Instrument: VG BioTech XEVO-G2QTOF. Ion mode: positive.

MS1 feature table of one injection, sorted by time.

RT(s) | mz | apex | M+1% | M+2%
356 | 1035.505 | 3.9e2 | - | -
356 | 126.101 | 3.0e2 | - | -
356 | 433.229 | 4.6e2 | - | -
356 | 570.241 | 4.1e2 | - | -
356 | 126.097 | 3.7e2 | 16 | -
356 | 1151.497 | 3.5e2 | - | -
356 | 1073.534 | 3.5e2 | - | -
356 | 1054.468 | 4.8e2 | - | -
356 | 1071.468 | 7.3e2 | - | -
356 | 171.094 | 3.5e2 | - | -
356 | 570.207 | 3.4e2 | - | -
357 | 1071.512 | 6.8e2 | 90 | -
357 | 469.271 | 6.8e2 | - | -
357 | 623.188 | 4.8e2 | - | -
357 | 1035.483 | 3.2e2 | - | -
357 | 550.206 | 3.2e2 | - | -
357 | 623.200 | 4.2e2 | - | -
357 | 153.125 | 3.5e2 | - | -
358 | 602.264 | 4.5e2 | - | -
358 | 169.978 | 3.3e2 | - | -
358 | 569.235 | 7.8e2 | 21 | -
358 | 569.211 | 4.8e2 | - | -
358 | 549.183 | 2.9e2 | - | -
359 | 623.197 | 4.3e2 | - | -
359 | 469.259 | 4.2e2 | - | -
359 | 186.955 | 3.0e2 | - | -
359 | 531.204 | 3.7e2 | - | -
359 | 549.219 | 3.4e2 | - | -
360 | 169.979 | 3.3e2 | - | -
360 | 130.967 | 4.6e2 | - | -
361 | 299.165 | 7.6e2 | - | -
361 | 169.976 | 4.0e2 | - | -
361 | 184.985 | 3.6e2 | - | -
361 | 548.327 | 7.5e2 | - | -
361 | 281.154 | 5.3e2 | - | -
362 | 1005.523 | 3.1e2 | 57 | -
362 | 546.305 | 3.0e2 | - | -
362 | 125.096 | 5.4e2 | - | -
362 | 567.217 | 6.2e2 | - | -
362 | 520.302 | 4.6e2 | - | -
362 | 541.221 | 5.2e2 | - | -
363 | 520.290 | 6.1e2 | - | -
363 | 548.319 | 5.8e2 | - | -
363 | 486.259 | 6.6e2 | - | -
364 | 169.981 | 3.1e2 | - | -
364 | 567.227 | 5.7e2 | - | -
364 | 169.976 | 4.0e2 | - | -
364 | 186.956 | 3.4e2 | - | -
365 | 381.131 | 2.9e2 | - | -
365 | 142.122 | 3.0e2 | - | -
366 | 130.970 | 3.2e2 | - | -
366 | 130.965 | 3.6e2 | - | -
366 | 169.978 | 5.2e2 | - | -
367 | 169.976 | 3.8e2 | - | -
367 | 130.970 | 3.0e2 | - | -
367 | 283.165 | 5.2e2 | - | -
368 | 158.959 | 7.7e2 | - | -
368 | 469.251 | 3.0e2 | 26 | -
368 | 532.329 | 3.8e2 | - | -
368 | 169.977 | 3.3e2 | - | -
369 | 110.019 | 5.2e2 | - | -
369 | 551.227 | 3.9e2 | - | -
370 | 128.950 | 3.1e2 | - | -
370 | 283.170 | 3.7e2 | - | -
370 | 551.235 | 5.2e2 | - | -
370 | 125.096 | 3.9e2 | - | -
370 | 169.979 | 3.0e2 | - | -
371 | 226.181 | 5.4e2 | - | -
371 | 533.213 | 3.8e2 | - | -
371 | 567.214 | 4.0e2 | - | -
371 | 153.129 | 3.4e2 | - | -
371 | 567.225 | 7.1e2 | 46 | 74
371 | 569.244 | 7.2e2 | - | -
371 | 437.274 | 3.7e2 | - | -
371 | 517.215 | 4.6e2 | - | -
371 | 391.262 | 4.0e2 | - | -
371 | 535.247 | 8.0e2 | - | -
372 | 241.192 | 3.0e2 | - | -
372 | 517.229 | 7.8e2 | - | -
372 | 226.184 | 6.0e2 | - | -
372 | 226.174 | 4.5e2 | - | -
372 | 437.267 | 6.7e2 | - | -
372 | 549.215 | 6.5e2 | - | -
372 | 419.253 | 4.8e2 | - | -
372 | 536.236 | 4.8e2 | 36 | -
373 | 437.272 | 6.5e2 | - | -
373 | 241.193 | 3.6e2 | - | -
373 | 552.239 | 5.0e2 | - | -
373 | 518.233 | 3.8e2 | - | -
373 | 1042.532 | 3.0e2 | - | -
374 | 419.260 | 3.2e2 | - | -
374 | 1138.505 | 3.4e2 | - | -
374 | 171.095 | 3.0e2 | - | -
374 | 1041.524 | 5.9e2 | - | -
374 | 553.237 | 4.2e2 | - | -
374 | 533.232 | 3.7e2 | - | -
374 | 536.227 | 3.3e2 | - | -
374 | 453.261 | 5.2e2 | - | -
374 | 436.256 | 4.3e2 | - | -
374 | 1138.462 | 8.0e2 | 47 | 18
